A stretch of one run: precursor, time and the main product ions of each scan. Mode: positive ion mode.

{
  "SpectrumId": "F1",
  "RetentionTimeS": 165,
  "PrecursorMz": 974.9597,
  "mz": [637.3026,659.2841,974.9572,654.3284,581.2451,638.3026,639.3103,655.3401,640.3216,966.4551,525.1807],
  "rel_int": [999,777,462,168,164,86,58,28,24,22,21]
}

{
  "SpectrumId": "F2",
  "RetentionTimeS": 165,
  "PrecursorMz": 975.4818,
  "mz": [637.3035,659.2872,638.3079,660.2893,581.2445,654.3309,582.2448,655.3472,966.9500,639.3254,525.1790],
  "rel_int": [999,894,478,355,192,150,91,67,66,26,22]
}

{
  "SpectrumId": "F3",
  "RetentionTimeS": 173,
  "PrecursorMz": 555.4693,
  "mz": [555.4714,59.0624,372.1035,356.0691,371.1010,355.0690,223.0636,266.9999,538.4387,224.0638,281.0496,282.0512,268.0020,520.1517,538.1550,195.0368,298.0797,390.9823],
  "rel_int": [999,205,195,174,93,64,56,53,46,44,37,35,29,28,27,26,14,12]
}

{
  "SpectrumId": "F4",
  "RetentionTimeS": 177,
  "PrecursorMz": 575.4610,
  "mz": [575.4670,433.1518,377.0947,557.4578,321.0347,519.1285,515.2065,521.4238,557.4861,557.4349,447.3484,515.3680,195.0400,515.2866,321.0174,415.3615,558.4546,539.4387],
  "rel_int": [999,496,347,235,167,91,91,82,79,69,59,55,41,36,36,33,28,28]
}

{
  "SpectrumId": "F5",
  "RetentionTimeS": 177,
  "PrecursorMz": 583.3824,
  "mz": [583.3828,371.0542,195.0347,389.0625,415.3564,219.1768,565.0667,116.9677,151.0738,565.0897,191.1099,205.1199,169.0348,177.0868,547.3788,205.1299,134.9798,311.0060],
  "rel_int": [999,845,837,375,262,160,123,104,99,87,50,46,36,32,29,25,22,22]
}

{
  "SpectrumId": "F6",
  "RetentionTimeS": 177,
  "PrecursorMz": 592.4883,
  "mz": [433.1539,377.0904,575.4708,557.4538,592.4836,575.2986,321.0251,403.3561,539.4524,279.2349,521.4340,387.3572,519.2197,445.3343],
  "rel_int": [999,512,383,360,113,80,79,71,65,37,27,26,24,21]
}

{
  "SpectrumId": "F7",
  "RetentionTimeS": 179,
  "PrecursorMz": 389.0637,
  "mz": [195.0359,116.9678,371.0568,389.0631,134.9779],
  "rel_int": [999,296,223,70,38]
}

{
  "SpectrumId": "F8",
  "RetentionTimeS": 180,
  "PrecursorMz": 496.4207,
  "mz": [496.4207,283.1739,184.0733,133.0855,479.3911,89.0619,461.3898,355.3188,479.3694,478.3226,104.1090,479.4072,443.3821,177.1095,335.2200,59.0609,195.0401,124.9975],
  "rel_int": [999,911,439,251,159,94,81,71,62,62,58,41,40,38,35,29,26,21]
}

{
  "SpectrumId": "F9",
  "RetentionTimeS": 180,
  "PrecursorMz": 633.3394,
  "mz": [633.3457,616.1668,616.1851,59.0641,571.1783,560.1778,491.2130,353.1950,195.0332],
  "rel_int": [999,340,231,171,78,52,49,21,15]
}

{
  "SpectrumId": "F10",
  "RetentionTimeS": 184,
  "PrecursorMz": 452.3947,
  "mz": [239.1462,452.3882,435.3716,133.0863,417.3424,417.3977,231.2026,417.3687,399.3140,89.0579,177.1161,417.2329,59.0658,435.2462,392.2121],
  "rel_int": [999,722,703,346,341,195,193,162,159,120,85,65,49,33,31]
}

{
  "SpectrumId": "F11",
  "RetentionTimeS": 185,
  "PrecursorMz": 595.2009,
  "mz": [560.4707,595.1995,578.4822,59.0631,542.4682,559.4831,524.4862,541.4675,279.2264,281.2604,401.1777,401.1940,392.3812,464.3831,280.2365,427.3487,421.3510,414.9413],
  "rel_int": [999,777,518,272,258,195,143,112,87,81,79,75,53,46,45,44,44,44]
}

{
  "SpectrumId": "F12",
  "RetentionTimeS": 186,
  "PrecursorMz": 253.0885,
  "mz": [195.0363,116.9681,59.0628,253.0880,134.9787,152.9905,114.9539],
  "rel_int": [999,612,346,105,56,31,30]
}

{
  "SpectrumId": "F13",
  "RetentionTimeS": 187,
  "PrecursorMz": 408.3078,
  "mz": [250.1770,221.1742,408.3067,266.1725,362.3019,406.2885,81.0192,206.1505,94.0267,150.0873,178.1188,220.1658,222.1803,248.1628,391.2865,192.1348,136.0740,164.1020],
  "rel_int": [999,660,575,299,200,175,107,98,69,62,59,59,59,58,52,50,43,41]
}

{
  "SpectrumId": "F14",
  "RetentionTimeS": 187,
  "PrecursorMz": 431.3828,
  "mz": [237.0816,195.0384,431.3858,116.9666,228.1940,244.1873,209.1591,244.2009,134.9836,312.3010,173.1421,386.3228,311.1900,97.1071],
  "rel_int": [999,730,496,235,114,111,66,64,42,36,36,27,24,23]
}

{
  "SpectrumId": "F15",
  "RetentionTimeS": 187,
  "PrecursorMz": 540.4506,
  "mz": [540.4470,327.2018,523.4191,469.4061,505.4253,487.4087,177.1157,505.4037,133.0857,251.1962,270.2441,133.1009,237.1829,523.4642,487.3670,251.2147,301.0502,143.1036],
  "rel_int": [999,507,337,302,233,225,114,102,97,83,81,78,65,64,62,33,24,17]
}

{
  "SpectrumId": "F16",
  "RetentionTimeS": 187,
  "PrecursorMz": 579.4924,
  "mz": [579.4906,561.4858,561.4660,195.0382,577.6144,543.4922,525.4529,59.0652,135.0825,307.2589,217.0149,193.0241],
  "rel_int": [999,721,242,152,131,127,125,63,47,24,20,19]
}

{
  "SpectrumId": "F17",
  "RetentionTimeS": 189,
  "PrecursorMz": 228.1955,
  "mz": [228.1944,175.1473,193.1586,95.0860,211.1702,109.1017,81.0710,67.0562,97.0996,55.0561,151.1471,133.1023,159.0930,149.1313,69.0707,93.0695,119.0891,83.0849],
  "rel_int": [999,495,494,430,366,301,243,214,178,159,129,127,104,95,88,70,67,65]
}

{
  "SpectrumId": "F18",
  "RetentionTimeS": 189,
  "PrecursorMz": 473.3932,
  "mz": [473.3941,88.0765,195.0371,279.0934,237.0849,116.9695,195.0573,279.1167,244.1816,228.1985,173.1343,70.0670],
  "rel_int": [999,688,512,247,235,172,66,59,37,36,31,30]
}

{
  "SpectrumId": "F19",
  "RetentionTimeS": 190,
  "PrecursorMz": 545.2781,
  "mz": [435.1682,229.0006,545.2825,183.0423,272.0564,240.0852,379.1108,91.0559,361.0823,379.0920,165.0311,152.9812,144.9446],
  "rel_int": [999,387,358,132,90,73,68,54,39,33,33,32,24]
}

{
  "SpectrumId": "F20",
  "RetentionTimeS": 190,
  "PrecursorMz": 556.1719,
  "mz": [373.1000,357.0680,371.1021,372.1025,223.0630,356.0699,266.9983,355.0731,268.9949,283.0525,283.0367,327.2087,225.0664,371.2190,209.0237,133.0828,539.1749,281.0570],
  "rel_int": [999,763,385,335,311,298,225,173,170,155,126,125,112,100,87,86,80,72]
}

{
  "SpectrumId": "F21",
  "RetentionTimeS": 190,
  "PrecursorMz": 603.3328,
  "mz": [603.3290,59.0627,435.1670,543.3909,545.1108,545.1351,240.0789,601.5108,499.2280,91.0570,272.0552,195.0358,152.9813,541.2480,240.0925,439.1920,409.3032,59.0733],
  "rel_int": [999,353,334,289,264,251,182,162,129,121,114,104,102,96,90,87,84,72]
}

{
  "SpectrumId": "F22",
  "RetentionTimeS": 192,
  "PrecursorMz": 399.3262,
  "mz": [399.3254,338.9683,381.3170,191.1085,256.9648,173.0964,299.1600,199.0733,175.1089,296.2950,382.3700,215.1503,274.9817,59.0627,255.1789,382.1823,158.0927,147.0803],
  "rel_int": [999,499,339,155,140,137,97,69,64,59,52,45,42,39,27,25,23,21]
}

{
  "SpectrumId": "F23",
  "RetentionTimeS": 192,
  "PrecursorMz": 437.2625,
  "mz": [256.9661,59.0630,437.2671,316.9810,195.0371,402.3364,420.3500,314.9876,395.1460,377.2031,274.9705,419.3436,419.3869,402.2899,393.0223,384.3219,376.9976,415.2540],
  "rel_int": [999,865,686,311,199,102,97,97,87,85,48,45,45,44,43,43,42,22]
}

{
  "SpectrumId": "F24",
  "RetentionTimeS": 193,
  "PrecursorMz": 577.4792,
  "mz": [517.2537,577.4731,232.9852,559.4692,293.0065,503.2300,250.9974,518.2737,405.3658,195.0313,517.3555,503.2542,535.2745,465.3591,325.0331,233.0208,323.2239,195.0418],
  "rel_int": [999,376,357,235,62,55,53,42,35,32,28,28,28,27,26,25,24,23]
}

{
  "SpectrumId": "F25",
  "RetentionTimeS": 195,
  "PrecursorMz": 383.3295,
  "mz": [323.2253,383.3304,341.2355,324.2284],
  "rel_int": [999,608,147,26]
}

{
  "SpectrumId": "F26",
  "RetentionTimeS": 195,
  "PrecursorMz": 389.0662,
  "mz": [195.0354,116.9682,371.0543,329.2422,389.0644,134.9780],
  "rel_int": [999,309,218,171,66,44]
}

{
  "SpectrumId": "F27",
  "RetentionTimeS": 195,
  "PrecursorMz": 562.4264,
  "mz": [562.4203,217.0178,218.0215,104.1076,184.0748,368.2816,443.2643,367.2798,238.9803,125.0021,368.2665],
  "rel_int": [999,371,115,66,33,21,17,11,10,8,8]
}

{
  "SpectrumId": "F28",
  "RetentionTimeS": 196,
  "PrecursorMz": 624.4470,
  "mz": [431.3855,624.4456,165.0911,607.4147,429.3716,141.0155,341.1235,429.9977],
  "rel_int": [999,535,396,118,23,22,21,21]
}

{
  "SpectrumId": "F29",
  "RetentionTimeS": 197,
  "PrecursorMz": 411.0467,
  "mz": [217.0176,411.0442,351.3068],
  "rel_int": [999,158,111]
}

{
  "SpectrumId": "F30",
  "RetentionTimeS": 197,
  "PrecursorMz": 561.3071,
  "mz": [217.0166,561.3070,367.2848],
  "rel_int": [999,249,104]
}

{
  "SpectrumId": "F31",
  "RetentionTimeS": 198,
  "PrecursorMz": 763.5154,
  "mz": [763.5165,727.5377,309.2124,653.5071,635.4888,401.2589,383.2456,419.2232,667.5247,569.3022,703.4933,327.2137,667.5005,365.2390,690.4579,367.2757,705.4546,727.5892],
  "rel_int": [999,273,208,172,103,94,84,70,52,51,25,24,20,20,20,18,16,15]
}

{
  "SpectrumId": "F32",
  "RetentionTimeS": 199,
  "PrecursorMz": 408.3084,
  "mz": [250.1774,221.1750,408.3091,266.1713,362.3033,206.1521,81.0198,178.1209,220.1698,164.1040,150.0879,192.1359,294.1666,94.0278,136.0737,248.1602,149.0230,249.1717],
  "rel_int": [999,832,491,256,236,136,118,112,87,63,63,60,59,50,43,41,40,38]
}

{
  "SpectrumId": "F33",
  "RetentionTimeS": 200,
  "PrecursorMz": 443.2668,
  "mz": [323.2255,309.2137,383.2488,341.2401,324.2291,327.2162,401.2574,308.2266],
  "rel_int": [999,243,219,134,47,35,34,21]
}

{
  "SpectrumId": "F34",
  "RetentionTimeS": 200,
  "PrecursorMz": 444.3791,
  "mz": [444.3789,59.0630,324.2290,310.2175,384.2531,323.2228,342.2441],
  "rel_int": [999,722,158,44,38,32,15]
}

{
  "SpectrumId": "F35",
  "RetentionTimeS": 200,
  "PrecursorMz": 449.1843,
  "mz": [367.2812,389.2615,449.1887,104.9960,243.0197,195.0361,417.1697,268.0007,315.2135,117.0073,372.0861,432.3575,408.3150,59.0603,356.0710,83.0502,393.0800,393.0674],
  "rel_int": [999,491,430,169,133,124,121,115,79,68,64,61,60,60,56,47,44,44]
}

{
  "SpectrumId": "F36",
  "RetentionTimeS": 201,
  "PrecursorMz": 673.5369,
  "mz": [329.2430,673.5315,367.2809,389.2701,637.4164,631.5031,315.2348,195.0350,613.4244,613.5244,479.3148,613.4830,574.4346,253.0848,329.2701],
  "rel_int": [999,858,215,93,60,60,57,53,37,28,26,22,21,21,21]
}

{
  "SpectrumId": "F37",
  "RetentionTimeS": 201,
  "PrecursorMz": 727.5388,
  "mz": [667.5170,607.4996,323.2249,443.2697,309.2074,383.2524,341.2433,727.5485,327.2196,668.4026,383.3254,401.2655,382.2458,461.2899,544.4052],
  "rel_int": [999,248,227,219,181,81,61,48,43,43,29,27,26,26,21]
}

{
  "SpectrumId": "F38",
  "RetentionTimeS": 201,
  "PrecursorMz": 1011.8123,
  "mz": [667.5140,1011.8078,951.7686,727.4909,951.7032,443.1648,727.5433,727.4463,951.8513,309.2032,727.5643,667.5587,309.2219],
  "rel_int": [999,249,140,136,124,95,82,81,62,44,41,39,35]
}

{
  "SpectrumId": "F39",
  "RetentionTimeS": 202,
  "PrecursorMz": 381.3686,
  "mz": [323.2254,260.9574,172.9428,195.0387,323.2536,321.2099,239.0013,276.9938,150.0248,320.9832,321.0070,214.9906,260.9708,363.3258,196.1179,218.9873,303.9579,116.9694],
  "rel_int": [999,835,832,776,720,694,539,516,396,347,347,341,313,296,271,229,225,224]
}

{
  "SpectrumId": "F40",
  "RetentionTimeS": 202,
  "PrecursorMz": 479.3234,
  "mz": [479.3254,59.0623,461.3857,315.0002,195.0368,323.2249,443.3756,309.2105,443.3480,140.0702,314.9870,100.1152,383.2540,285.2151,425.3539,419.3457,134.9826,283.2711],
  "rel_int": [999,290,121,72,59,39,34,29,26,22,22,21,20,14,13,8,7,7]
}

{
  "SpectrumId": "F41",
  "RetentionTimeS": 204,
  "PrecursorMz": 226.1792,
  "mz": [226.1768,173.1323,81.0708,131.0868,121.1008,95.0862,149.1304,147.1162,208.1727,79.0569,163.1438,180.1699,83.0857,93.0703,67.0553,107.0847,91.0531,209.1410],
  "rel_int": [999,291,232,189,186,165,144,129,119,107,98,87,86,85,81,80,79,77]
}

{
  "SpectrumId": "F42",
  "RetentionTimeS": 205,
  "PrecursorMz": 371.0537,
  "mz": [371.0573,195.0348,116.9672,328.9982,59.0634,268.2580,329.0135,293.0237,354.3560,311.0012,268.9552,188.1105,88.0761,311.0465,134.9848],
  "rel_int": [999,662,337,253,182,179,114,65,63,59,48,35,32,30,20]
}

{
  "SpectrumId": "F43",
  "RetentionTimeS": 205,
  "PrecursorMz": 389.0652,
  "mz": [195.0363,116.9684,371.0572,389.0632,134.9792,329.0013],
  "rel_int": [999,275,180,63,34,24]
}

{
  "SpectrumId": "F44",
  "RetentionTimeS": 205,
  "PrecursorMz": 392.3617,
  "mz": [149.0229,150.0279,59.0625,271.9454,234.2041,167.0324,289.9451,273.2013,195.0390,357.2791,116.9675,113.0581,375.3198],
  "rel_int": [999,678,551,436,405,190,150,146,123,111,95,94,57]
}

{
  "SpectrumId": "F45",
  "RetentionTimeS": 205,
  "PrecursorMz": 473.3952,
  "mz": [473.4008,195.0379,88.0778,279.0930,237.0752,279.1047,116.9675,279.0776,237.0907,412.0464],
  "rel_int": [999,857,814,452,242,143,123,122,44,39]
}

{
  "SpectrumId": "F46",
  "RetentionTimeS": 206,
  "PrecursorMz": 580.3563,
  "mz": [195.0359,580.3488,116.9682,100.1132,134.9799],
  "rel_int": [999,207,74,57,24]
}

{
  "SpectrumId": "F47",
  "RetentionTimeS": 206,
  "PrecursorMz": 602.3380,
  "mz": [408.3071,217.0195,362.3033,250.1705,482.2298,221.1712,544.3077,400.1853,482.2097,266.1765,195.0350],
  "rel_int": [999,904,839,597,518,515,294,126,69,51,44]
}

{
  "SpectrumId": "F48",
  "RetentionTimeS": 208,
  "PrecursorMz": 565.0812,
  "mz": [371.0555,195.0362,329.0074,565.0811,116.9677,268.9489,310.9930,353.0457],
  "rel_int": [999,336,121,93,61,55,49,39]
}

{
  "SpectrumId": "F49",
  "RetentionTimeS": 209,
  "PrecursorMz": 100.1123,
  "mz": [55.0569,83.0879,100.1141,53.0418],
  "rel_int": [999,828,526,28]
}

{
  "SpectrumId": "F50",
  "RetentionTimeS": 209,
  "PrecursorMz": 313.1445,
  "mz": [149.0245,91.0543,205.0839,271.9477,252.8500,205.1073,80.9482,193.9131,119.0925],
  "rel_int": [999,585,281,92,89,80,67,26,20]
}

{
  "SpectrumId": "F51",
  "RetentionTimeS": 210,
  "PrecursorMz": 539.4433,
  "mz": [59.0629,195.0363],
  "rel_int": [999,537]
}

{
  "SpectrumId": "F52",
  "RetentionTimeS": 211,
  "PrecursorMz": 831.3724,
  "mz": [831.3713,637.3336,195.0352,617.9998,618.9993,184.0730,619.0228,581.2793,777.6605,771.4036,717.2980,116.9672,505.3637,237.0859,184.0934,185.0684],
  "rel_int": [999,272,221,68,53,51,39,36,20,20,19,17,16,11,10,7]
}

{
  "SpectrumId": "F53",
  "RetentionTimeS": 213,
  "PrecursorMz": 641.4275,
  "mz": [219.1752,641.4198,371.0572,565.0760,195.0364,624.3900,458.3996,203.1452,583.4221,582.3829,624.4167,253.0839,579.2026,579.3827],
  "rel_int": [999,266,86,79,66,57,52,40,35,31,30,25,23,23]
}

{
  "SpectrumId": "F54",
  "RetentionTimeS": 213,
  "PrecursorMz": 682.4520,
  "mz": [682.4485,637.3458,665.4547,637.3276,59.0618,497.2747,608.2801,581.2755,622.0383,609.3658,609.4032,199.1852,195.0342,165.0380,597.3702,553.3393,353.1817,237.1654],
  "rel_int": [999,144,141,80,71,42,38,37,29,28,28,11,11,10,9,9,7,6]
}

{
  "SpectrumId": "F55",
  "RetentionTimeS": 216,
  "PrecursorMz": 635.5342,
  "mz": [635.5269,575.4182,355.2285,59.0628,337.1920,383.3185,195.0334,617.3786,555.4617,575.2819,515.3072,509.3217,243.1681,383.2970,618.1854,618.5083,617.4172,575.2396],
  "rel_int": [999,170,128,118,110,96,72,54,51,39,37,37,34,32,27,27,27,26]
}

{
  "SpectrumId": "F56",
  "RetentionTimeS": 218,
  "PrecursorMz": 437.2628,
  "mz": [256.9650,419.3467,59.0622,420.3910,401.3355,274.9727,420.3176,316.9819,268.8925,332.8593,272.9831,149.0244,221.2272,243.3041,195.0379,377.0045,374.9220,232.9872],
  "rel_int": [999,760,299,185,178,158,146,135,111,103,96,95,86,70,63,50,50,44]
}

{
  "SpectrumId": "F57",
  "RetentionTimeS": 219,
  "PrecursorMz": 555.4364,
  "mz": [555.4343,372.1071,356.0696,59.0624,355.0726,391.2976,224.0656,267.9994,223.0575,281.0611,391.0160,390.9676,430.0801,371.1033,371.1201,267.0083,538.1760,538.4199],
  "rel_int": [999,215,182,107,85,64,63,60,60,59,57,51,48,46,44,43,32,30]
}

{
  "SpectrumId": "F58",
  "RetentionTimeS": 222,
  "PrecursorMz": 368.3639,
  "mz": [59.0627,333.2846,149.0273,221.0769,100.1131,278.0114,145.0959,291.1640,111.0830],
  "rel_int": [999,268,229,218,131,122,79,56,52]
}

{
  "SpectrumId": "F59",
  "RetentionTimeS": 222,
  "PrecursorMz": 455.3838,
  "mz": [59.0628,402.3332,397.3308,414.2748,438.3648,195.0347,438.2592,261.1236,291.0244,149.0235,335.0471,395.0740,141.0949,217.0191,438.2503,323.2235,297.2309,152.1515],
  "rel_int": [999,241,239,237,162,130,122,119,99,71,71,69,55,51,49,42,33,29]
}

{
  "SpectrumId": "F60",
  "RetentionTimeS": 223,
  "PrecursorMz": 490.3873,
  "mz": [490.3846,100.1113,435.2272,434.1723,239.1421,295.1257,313.2725,134.9759,238.0826,237.0890,83.0862,149.0211],
  "rel_int": [999,735,120,90,89,74,59,50,44,37,22,18]
}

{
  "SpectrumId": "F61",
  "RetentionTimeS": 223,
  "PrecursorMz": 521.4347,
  "mz": [521.4343,195.0328,59.0634,504.3168,327.2155,275.1296,184.0659],
  "rel_int": [999,603,521,491,59,54,45]
}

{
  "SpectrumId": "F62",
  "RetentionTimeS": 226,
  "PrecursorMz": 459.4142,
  "mz": [59.0622,338.9628,398.9825,195.0381,265.2254,256.9522,340.3231,442.3484,323.2301],
  "rel_int": [999,700,316,236,206,203,175,133,95]
}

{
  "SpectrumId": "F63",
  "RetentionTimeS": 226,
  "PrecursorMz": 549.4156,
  "mz": [532.4389,532.4611,489.2458,177.1103,355.2894,341.3340,540.9023,128.9520,89.0637,195.0292,540.8845,280.2598,414.7786,221.1393,355.2668,137.1447,547.6884,461.3403],
  "rel_int": [999,880,690,599,588,576,483,374,368,363,363,348,317,309,294,243,243,223]
}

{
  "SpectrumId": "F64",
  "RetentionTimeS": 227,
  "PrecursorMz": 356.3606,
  "mz": [59.0631,356.3652,177.0991,298.3139,295.9895,176.1230,161.1020,339.1774,283.1630,88.0760,261.1136,161.0894,191.1073],
  "rel_int": [999,347,220,190,190,146,140,135,93,69,59,47,25]
}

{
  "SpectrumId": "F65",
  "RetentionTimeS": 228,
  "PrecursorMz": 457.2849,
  "mz": [457.2893,401.2177,397.2636,337.2462,314.9691,323.2336,396.9938,396.9723,293.0125,345.1651,397.2811,238.9953,289.1049,401.2434,440.2704,232.9742,148.8919,355.2298],
  "rel_int": [999,681,362,296,287,283,270,265,227,209,198,102,97,85,79,72,58,54]
}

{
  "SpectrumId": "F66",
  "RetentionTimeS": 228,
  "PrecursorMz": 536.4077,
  "mz": [536.4006,460.3847,184.0734,281.0594,281.0406,519.1307,478.3906,240.0989,415.0333,124.9990,86.1005,104.1056,159.1224],
  "rel_int": [999,100,84,65,59,53,51,48,32,17,14,12,10]
}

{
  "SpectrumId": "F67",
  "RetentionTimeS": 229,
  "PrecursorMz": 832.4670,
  "mz": [703.3074,759.3858,832.4755,815.4564,815.4246,647.2466,541.2099,250.0908,163.1119,219.1778,703.2728,703.3602,591.2070,591.1861,647.2260,638.1451,594.1584,355.0833],
  "rel_int": [999,616,529,381,329,271,217,178,162,143,113,86,85,79,64,63,61,57]
}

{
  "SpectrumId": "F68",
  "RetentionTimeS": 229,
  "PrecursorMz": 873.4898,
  "mz": [873.4897,815.5741,411.0423,811.1957,769.2722,749.4111,775.3652,184.0662,59.0692,59.0610],
  "rel_int": [999,77,68,57,56,55,37,36,26,22]
}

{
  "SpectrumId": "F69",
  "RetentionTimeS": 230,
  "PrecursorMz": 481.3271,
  "mz": [327.2895,446.3757,481.3216,428.3630,421.2682,167.0691,169.0251,168.0721,256.9888,195.0345,463.3235,420.9696,220.1379,95.0889,231.1427,57.0725,464.3925,112.9969],
  "rel_int": [999,979,378,373,335,315,245,171,143,124,119,110,106,87,69,64,64,59]
}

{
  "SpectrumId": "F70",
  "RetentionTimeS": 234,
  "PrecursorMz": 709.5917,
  "mz": [425.3082,709.5944,175.1311,692.5503,692.5834,117.0898,692.3544,233.1718,59.0507,700.9424,233.1837],
  "rel_int": [999,536,132,112,97,94,77,53,52,52,43]
}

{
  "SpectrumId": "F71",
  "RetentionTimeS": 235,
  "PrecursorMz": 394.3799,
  "mz": [59.0624,394.3761,293.0060,377.2652,377.3342,232.9805,195.1239,149.0263,148.8859],
  "rel_int": [999,418,127,114,70,70,45,24,21]
}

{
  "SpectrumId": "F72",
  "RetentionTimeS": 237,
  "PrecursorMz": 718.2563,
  "mz": [701.2238,645.1625,589.1038,377.0479,701.2883,433.1031],
  "rel_int": [999,241,59,45,31,23]
}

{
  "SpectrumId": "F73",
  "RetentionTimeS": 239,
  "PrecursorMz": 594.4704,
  "mz": [594.4699,559.4704,279.2296,577.4758,100.1117,523.4590,405.3764,477.3986,184.0768,487.0737,195.0350,297.2515,281.2365,459.3928,311.3021,577.5093,100.1280,477.3756],
  "rel_int": [999,582,380,250,124,82,78,75,67,64,51,47,43,42,37,35,34,32]
}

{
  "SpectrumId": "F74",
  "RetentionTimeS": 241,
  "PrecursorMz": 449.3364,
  "mz": [449.3391,59.0626,389.3360,195.0376,217.9504,368.3428,255.1401,417.3167,388.9670,255.0127],
  "rel_int": [999,798,66,42,30,29,24,20,20,16]
}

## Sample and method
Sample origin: Homo sapiens
Study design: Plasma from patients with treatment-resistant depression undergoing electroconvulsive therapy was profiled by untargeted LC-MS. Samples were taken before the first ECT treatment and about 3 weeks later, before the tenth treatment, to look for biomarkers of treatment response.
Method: QTOF positive mode
Time: about 3 weeks, before tenth ECT
Treatment: electroconvulsive therapy
Material: blood plasma
Clinical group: treatment-resistant depression
Study: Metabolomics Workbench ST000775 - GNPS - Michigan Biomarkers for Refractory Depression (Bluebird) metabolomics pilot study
